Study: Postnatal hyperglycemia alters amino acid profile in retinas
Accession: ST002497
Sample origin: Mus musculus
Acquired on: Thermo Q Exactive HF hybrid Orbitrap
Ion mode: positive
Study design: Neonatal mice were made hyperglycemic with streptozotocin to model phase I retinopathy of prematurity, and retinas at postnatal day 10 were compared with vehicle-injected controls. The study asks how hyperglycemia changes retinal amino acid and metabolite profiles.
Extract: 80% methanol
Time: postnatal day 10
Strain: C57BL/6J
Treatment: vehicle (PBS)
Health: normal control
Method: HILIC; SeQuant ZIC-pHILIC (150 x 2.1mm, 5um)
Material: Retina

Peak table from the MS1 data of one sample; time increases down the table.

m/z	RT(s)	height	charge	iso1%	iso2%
186.9361	666	2.4e5	-	-	-
78.2669	666	1.5e5	-	-	-
132.4978	669	4.6e5	-	-	-
332.5614	669	4.3e5	-	-	-
222.7976	669	4.1e5	-	-	-
226.1938	669	2.0e5	-	-	-
128.0264	669	1.9e5	-	-	-
461.6169	670	2.2e5	-	-	-
773.0777	670	1.5e5	-	-	-
90.0919	671	3.8e5	-	-	-
90.0403	671	2.8e5	-	-	-
249.0535	671	2.2e5	-	-	-
90.0712	673	2.6e5	-	-	-
252.1437	673	1.9e5	-	-	-
111.0557	673	1.1e5	-	-	-
88.3560	673	9.6e4	-	-	-
190.1183	674	4.3e5	-	-	-
233.0765	674	8.2e4	-	-	-
146.9804	676	4.0e5	-	-	-
118.0794	676	2.4e5	-	-	-
427.0685	676	2.3e5	-	-	-
552.0832	676	1.9e5	-	-	-
157.0736	676	1.7e5	-	-	-
174.0871	676	1.4e5	-	-	-
95.0609	676	1.3e5	-	-	-
186.1057	676	1.1e5	-	-	-
127.9915	676	1.1e5	-	-	-
398.0330	677	2.8e5	-	-	-
367.1496	677	1.8e5	-	-	-
473.1194	677	1.5e5	-	-	-
237.0371	677	1.3e5	-	-	-
164.0843	677	1.1e5	-	-	-
126.0988	679	4.6e5	-	-	-
125.9446	679	3.8e5	-	-	-
199.1802	679	1.5e5	-	-	-
146.0606	679	1.3e5	-	-	-
112.0508	679	5.2e4	-	-	-
252.0351	681	4.4e5	-	-	-
125.9710	681	2.8e5	-	-	-
92.0170	681	2.5e5	-	-	-
125.9458	681	1.4e5	-	-	-
125.9218	681	1.1e5	-	-	-
198.0887	681	7.4e4	-	-	-
610.0863	682	4.1e5	-	-	-
250.9640	682	3.3e5	-	-	-
487.0668	682	2.0e5	-	-	-
735.0997	682	1.6e5	-	-	-
110.0479	682	1.3e5	-	-	-
897.1632	682	1.2e5	-	-	-
167.0091	682	1.2e5	-	-	-
252.0355	684	4.2e5	-	-	-
768.1216	684	3.5e5	-	-	-
360.0558	684	2.6e5	-	-	-
876.1102	684	2.5e5	-	-	-
128.0438	684	1.6e5	-	-	-
893.1368	684	1.5e5	-	-	-
146.1241	684	1.3e5	-	-	-
143.0795	684	1.3e5	-	-	-
146.5865	684	1.3e5	-	-	-
144.0459	684	1.0e5	-	-	-
126.4121	684	8.2e4	-	-	-
125.6330	684	8.0e4	-	-	-
107.0608	684	8.0e4	-	-	-
697.1010	684	7.3e4	-	-	-
330.0096	684	6.8e4	-	-	-
772.1497	686	3.8e5	-	-	-
219.0972	686	3.3e5	-	-	-
683.1352	686	3.2e5	1	28	-
251.1097	686	2.2e5	-	-	-
558.1203	686	2.1e5	-	-	-
523.0478	686	2.0e5	-	-	-
295.0261	686	1.9e5	-	-	-
395.0736	686	1.7e5	-	-	-
808.1493	686	1.5e5	-	-	-
147.5708	686	1.4e5	-	-	-
233.0587	686	1.3e5	-	-	-
645.1027	686	1.0e5	-	-	-
506.1251	686	1.0e5	-	-	-
668.1893	686	9.8e4	-	-	-
110.0486	686	9.5e4	-	-	-
128.0446	686	8.6e4	-	-	-
189.0299	686	6.9e4	-	-	-
294.1483	686	6.0e4	-	-	-
179.0481	688	1.9e5	-	-	-
85.0420	688	1.0e5	-	-	-
127.0278	689	2.6e5	-	-	-
191.0659	689	2.4e5	-	-	-
307.9925	689	1.2e5	-	-	-
187.0379	689	1.2e5	-	-	-
126.0035	689	9.8e4	-	-	-
130.1305	691	3.8e5	-	-	-
84.0586	691	3.8e5	-	-	-
358.1638	691	2.4e5	-	-	-
222.7994	691	1.7e5	-	-	-
543.1746	691	1.7e5	-	-	-
146.5874	691	1.4e5	-	-	-
773.1333	691	1.3e5	-	-	-
525.0998	691	1.2e5	-	-	-
112.0397	691	7.5e4	-	-	-
130.4589	691	6.0e4	-	-	-
